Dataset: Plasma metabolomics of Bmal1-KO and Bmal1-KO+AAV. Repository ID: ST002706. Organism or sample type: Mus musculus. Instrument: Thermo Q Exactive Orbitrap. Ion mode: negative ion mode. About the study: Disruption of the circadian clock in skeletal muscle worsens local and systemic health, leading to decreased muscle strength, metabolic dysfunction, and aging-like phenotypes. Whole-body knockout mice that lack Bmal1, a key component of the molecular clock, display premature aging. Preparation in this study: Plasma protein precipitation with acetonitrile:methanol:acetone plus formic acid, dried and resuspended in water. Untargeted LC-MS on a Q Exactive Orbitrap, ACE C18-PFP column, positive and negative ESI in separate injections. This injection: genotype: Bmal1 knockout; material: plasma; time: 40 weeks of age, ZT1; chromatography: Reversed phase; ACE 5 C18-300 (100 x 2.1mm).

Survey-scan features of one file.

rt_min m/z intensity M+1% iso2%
0.79 271.926 4.4e5 - -
0.80 281.003 6.6e5 - -
0.80 103.003 6.0e5 - -
0.80 227.945 5.0e5 - -
0.80 141.019 3.2e5 - -
0.80 93.021 1.2e5 - -
0.80 71.013 9.4e5 - -
0.80 337.124 5.5e5 - -
0.80 243.025 3.2e5 - -
0.80 105.019 1.8e5 - -
0.80 164.028 1.6e5 - -
0.80 125.995 1.4e5 - -
0.80 91.003 8.7e5 - -
0.80 216.693 6.1e5 - -
0.80 224.049 4.2e5 - -
0.80 547.166 3.5e5 - -
0.80 162.048 3.3e5 - -
0.80 205.052 3.2e5 - -
0.80 434.636 1.6e5 - -
0.80 176.056 1.3e5 - -
0.81 182.950 7.4e5 - -
0.81 207.050 6.7e5 - -
0.81 187.038 3.9e5 - -
0.81 516.608 3.1e5 - -
0.81 210.954 2.9e5 - -
0.81 403.081 1.7e5 - -
0.81 440.679 1.5e5 - -
0.81 350.917 1.2e5 - -
0.81 590.541 2.9e5 - -
0.81 425.961 1.5e5 - -
0.81 274.988 1.3e5 - -
0.81 481.922 1.1e5 - -
0.81 407.989 4.6e5 - -
0.81 576.564 3.3e5 - -
0.81 275.054 2.8e5 - -
0.81 181.061 2.6e5 - -
0.81 610.509 2.3e5 - -
0.81 541.878 2.3e5 - -
0.81 608.512 2.2e5 - -
0.82 350.031 6.9e5 - -
0.82 409.986 4.8e5 - -
0.82 352.028 4.6e5 - -
0.82 467.944 4.1e5 - -
0.82 204.004 3.4e5 - -
0.82 465.948 3.4e5 - -
0.82 442.676 3.0e5 - -
0.82 574.567 2.8e5 - -
0.82 525.902 2.6e5 - -
0.82 398.924 2.4e5 - -
0.82 483.918 2.3e5 - -
0.82 157.062 9.3e5 - -
0.82 199.969 8.8e5 - -
0.82 520.603 3.1e5 - -
0.82 138.970 2.7e5 - -
0.82 276.999 2.2e5 - -
0.82 90.027 2.0e5 - -
0.82 290.766 1.8e5 - -
0.82 522.600 1.4e5 - -
0.82 259.051 4.8e5 - -
0.82 121.944 3.2e5 - -
0.82 356.940 2.3e5 - -
0.82 423.962 2.0e5 - -
0.82 258.056 6.7e5 - -
0.82 279.089 4.0e5 - -
0.82 302.101 3.9e5 - -
0.82 407.919 3.7e5 - -
0.82 594.535 3.2e5 - -
0.82 205.072 3.1e5 - -
0.82 421.896 2.6e5 - -
0.82 184.946 2.2e5 - -
0.82 120.012 2.1e5 - -
0.82 175.072 2.0e5 - -
0.82 220.983 1.7e5 - -
0.82 414.670 1.6e5 - -
0.82 474.854 1.6e5 - -
0.82 272.978 1.5e5 - -
0.82 550.553 1.5e5 - -
0.83 194.985 3.7e5 - -
0.83 214.711 3.7e5 - -
0.83 363.938 3.3e5 - -
0.83 171.006 3.1e5 - -
0.83 342.963 2.7e5 - -
0.83 225.986 2.3e5 - -
0.83 307.114 2.0e5 - -
0.83 175.085 1.8e5 - -
0.83 239.115 1.7e5 - -
0.83 114.028 1.5e5 - -
0.83 560.590 1.5e5 - -
0.83 538.573 1.4e5 - -
0.83 292.002 7.3e5 - -
0.83 347.964 6.2e5 - -
0.83 365.935 3.8e5 - -
0.83 340.966 3.5e5 - -
0.83 354.151 3.1e5 - -
0.83 481.852 2.3e5 - -
0.83 446.671 2.1e5 - -
0.83 467.875 1.5e5 - -
0.83 525.834 1.5e5 - -
0.83 425.891 1.5e5 - -
0.83 299.880 1.5e5 - -
0.83 332.947 1.5e5 - -
0.83 456.884 1.3e5 - -
0.83 176.889 1.3e5 - -
0.83 469.942 1.3e5 - -
0.83 416.896 1.3e5 - -
0.83 599.766 1.2e5 - -
0.83 225.049 9.2e5 - -
0.83 349.961 6.5e5 - -
0.83 323.078 5.0e5 - -
0.83 164.039 3.5e5 - -
0.83 298.981 2.8e5 - -
0.83 307.975 2.7e5 - -
0.83 185.056 2.5e5 - -
0.83 465.877 2.1e5 - -
0.83 250.018 2.0e5 - -
0.83 144.030 1.5e5 - -
0.83 479.855 1.3e5 - -
0.83 523.837 1.2e5 - -
0.83 146.966 1.1e5 - -
0.83 828.366 1.1e5 - -
0.84 272.054 4.1e5 - -
0.84 248.021 3.7e5 - -
0.84 305.980 3.5e5 - -
0.84 285.004 3.1e5 - -
0.84 201.053 2.8e5 - -
0.84 405.922 2.5e5 - -
0.84 315.094 2.3e5 - -
0.84 400.922 1.9e5 - -
0.84 483.850 1.8e5 - -
0.84 358.937 1.7e5 - -
0.84 229.048 1.7e5 - -
0.84 539.810 1.6e5 - -
0.84 409.917 1.6e5 - -
0.84 500.635 1.6e5 - -
0.84 541.809 1.5e5 - -
0.84 247.040 1.5e5 - -
0.84 274.051 1.5e5 - -
0.84 294.000 1.4e5 - -
0.84 504.629 1.3e5 - -
0.84 472.627 1.1e5 - -
0.84 636.519 1.1e5 - -
0.84 842.344 1.1e5 - -
0.84 263.022 5.2e5 - -
0.84 233.077 5.2e5 - -
0.84 423.893 3.0e5 - -
0.84 351.958 2.0e5 - -
0.84 414.898 1.6e5 - -
0.84 212.023 1.4e5 - -
0.84 492.596 1.2e5 - -
0.84 224.004 1.2e5 - -
0.84 439.869 1.2e5 - -
0.84 463.881 1.1e5 - -
0.84 220.006 1.1e5 - -
0.84 352.761 1.0e5 - -
0.84 537.814 1.0e5 - -
0.84 115.004 9.4e5 - -
0.84 244.040 1.7e5 - -
0.84 300.979 1.4e5 - -
0.85 377.085 6.0e5 - -
0.85 306.932 5.6e5 - -
0.85 333.059 5.0e5 - -
0.85 502.632 1.9e5 - -
0.85 231.063 1.5e5 - -
0.85 111.020 1.2e5 - -
0.85 180.972 1.2e5 - -
0.85 562.587 1.2e5 - -
0.85 458.880 1.1e5 - -
0.85 357.839 1.1e5 - -
0.85 199.805 7.0e5 - -
0.85 146.947 6.6e5 - -
0.85 178.975 3.4e5 - -
0.85 160.062 2.6e5 - -
0.85 379.082 1.9e5 - -
0.85 351.141 1.8e5 - -
0.85 198.840 1.7e5 - -
0.85 596.533 1.4e5 - -
0.85 186.860 1.4e5 - -
0.85 201.802 1.4e5 - -
0.85 276.947 1.5e5 - -
0.85 580.559 1.4e5 - -
0.85 335.056 1.4e5 - -
0.85 222.867 1.2e5 - -
0.85 347.995 1.0e5 - -
0.86 242.042 4.1e5 - -
0.86 184.863 3.6e5 - -
0.86 280.826 2.1e5 - -
0.86 156.830 1.6e5 - -
0.86 157.241 1.6e5 - -
0.86 284.949 1.5e5 - -
0.86 336.788 1.3e5 - -
0.86 204.905 1.0e5 - -
0.86 274.951 9.4e5 - -
0.86 290.925 5.8e5 - -
0.86 140.010 5.3e5 - -
0.86 278.829 4.1e5 - -
0.86 164.836 3.5e5 - -
0.86 166.029 2.9e5 - -
0.86 332.909 2.8e5 - -
0.86 294.803 2.2e5 - -
0.86 308.098 2.0e5 - -
